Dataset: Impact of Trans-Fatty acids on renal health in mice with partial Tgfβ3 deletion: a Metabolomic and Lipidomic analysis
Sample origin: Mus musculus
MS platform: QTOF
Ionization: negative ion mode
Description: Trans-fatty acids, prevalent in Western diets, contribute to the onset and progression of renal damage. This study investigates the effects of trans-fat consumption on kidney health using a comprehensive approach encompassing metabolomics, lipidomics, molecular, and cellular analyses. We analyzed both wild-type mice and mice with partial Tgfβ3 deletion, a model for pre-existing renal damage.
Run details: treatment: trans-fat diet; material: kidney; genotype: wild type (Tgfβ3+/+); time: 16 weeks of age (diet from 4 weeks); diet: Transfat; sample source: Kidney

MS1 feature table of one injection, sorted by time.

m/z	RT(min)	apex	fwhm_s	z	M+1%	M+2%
295.138	1.23	1.1e3	9	-	-	-
247.857	1.25	1.7e3	37	-	-	-
313.239	1.25	1.0e3	21	-	-	-
161.895	1.27	9.2e2	24	-	-	-
158.943	1.30	1.2e3	34	-	-	-
315.254	1.32	3.9e3	7	1	20	-
594.963	1.32	1.7e3	68	-	-	-
335.223	1.32	1.7e3	13	1	25	-
186.936	1.37	1.0e3	9	-	-	-
269.212	1.38	1.7e3	13	-	-	-
333.136	1.42	2.6e3	6	-	-	-
350.126	1.42	1.6e3	6	-	-	-
733.400	1.42	1.3e3	5	-	-	-
95.953	1.42	9.8e2	7	-	-	-
1186.149	1.43	2.1e3	6	1	38	-
269.131	1.43	1.0e3	102	-	-	-
236.953	1.47	1.4e3	131	-	-	-
983.993	1.50	1.9e3	237	-	-	-
158.944	1.50	1.1e3	7	-	-	-
303.233	1.53	1.4e3	6	-	-	-
279.233	1.53	1.1e3	7	-	-	-
323.169	1.58	2.4e3	15	1	30	-
917.518	1.58	1.9e3	6	1	44	-
377.162	1.60	1.3e3	5	-	-	-
293.211	1.60	1.2e3	8	-	-	-
394.152	1.60	1.1e3	7	-	-	-
1230.176	1.60	1.0e3	5	-	-	-
271.228	1.62	1.5e3	14	-	-	-
321.175	1.62	1.2e3	6	-	-	-
279.164	1.65	3.0e3	9	-	-	-
485.140	1.65	1.9e3	18	-	-	-
221.154	1.65	1.6e3	7	-	-	-
255.233	1.67	3.9e3	6	1	22	-
492.355	1.67	1.4e3	6	-	-	-
250.145	1.68	1.0e3	7	-	-	-
275.169	1.70	9.2e2	6	-	-	-
248.582	1.72	1.0e3	40	-	-	-
241.069	1.72	9.6e2	18	-	-	-
319.228	1.77	3.5e3	12	-	-	-
184.003	1.77	1.1e3	32	-	-	-
164.896	1.77	9.4e2	144	-	-	-
529.305	1.78	3.2e3	7	1	27	-
379.156	1.78	2.0e3	7	-	-	-
573.332	1.78	1.7e3	7	-	-	-
198.034	1.78	9.2e2	16	-	-	-
617.357	1.78	9.1e2	7	-	-	-
197.028	1.80	2.7e3	14	-	-	-
343.228	1.80	1.3e3	14	-	-	-
248.081	1.82	2.8e3	57	-	-	-
442.166	1.87	9.5e2	11	-	-	-
281.248	1.88	2.7e3	8	1	19	-
144.943	1.88	9.8e2	13	-	-	-
235.926	1.92	1.4e3	43	-	-	-
619.288	1.93	2.7e3	7	1	41	-
329.955	1.93	9.6e2	49	-	-	-
378.157	1.95	9.6e2	7	-	-	-
361.168	1.97	1.3e3	7	-	-	-
303.030	2.00	1.4e3	115	-	-	-
184.004	2.00	1.1e3	12	-	-	-
235.925	2.02	1.3e3	5	-	-	-
229.011	2.02	1.2e3	137	-	-	-
206.988	2.03	2.5e3	35	-	-	-
102.933	2.03	9.5e2	23	-	-	-
386.237	2.05	2.3e3	8	1	23	-
481.258	2.05	1.3e3	14	-	-	-
410.238	2.08	3.1e3	7	1	38	-
393.172	2.12	2.9e3	8	1	26	-
657.370	2.12	1.0e3	5	-	-	-
256.934	2.12	9.2e2	43	-	-	-
450.263	2.13	3.0e3	12	1	28	-
410.162	2.13	1.1e3	7	-	-	-
598.254	2.18	1.8e3	6	-	-	-
279.233	2.20	2.7e3	24	1	21	-
299.259	2.20	1.5e3	11	-	-	-
206.988	2.22	3.0e3	7	-	-	-
656.318	2.22	1.5e3	9	-	-	-
545.271	2.28	2.5e3	22	-	-	-
327.233	2.30	3.5e3	8	-	-	-
592.265	2.30	3.3e3	8	1	35	-
622.253	2.30	1.8e3	7	1	27	-
624.203	2.30	1.8e3	7	1	37	-
669.200	2.30	1.3e3	8	1	46	-
571.288	2.32	1.7e3	10	1	44	-
614.250	2.32	1.0e3	8	-	-	-
623.195	2.32	9.8e2	6	-	-	-
599.196	2.33	1.5e3	7	-	-	-
310.965	2.33	1.4e3	52	-	-	-
620.236	2.33	1.1e3	6	-	-	-
600.203	2.35	3.0e3	8	1	31	23
598.253	2.35	2.8e3	7	1	27	-
645.201	2.35	2.2e3	8	1	38	-
590.249	2.35	1.3e3	9	-	-	-
196.038	2.35	1.3e3	7	-	-	-
636.256	2.35	1.0e3	11	-	-	-
630.236	2.35	9.5e2	9	-	-	-
616.249	2.35	9.2e2	8	-	-	-
552.310	2.37	3.0e3	10	-	-	-
533.288	2.37	1.2e3	9	-	-	-
283.265	2.38	1.9e3	10	-	-	-
680.319	2.38	1.1e3	22	-	-	-
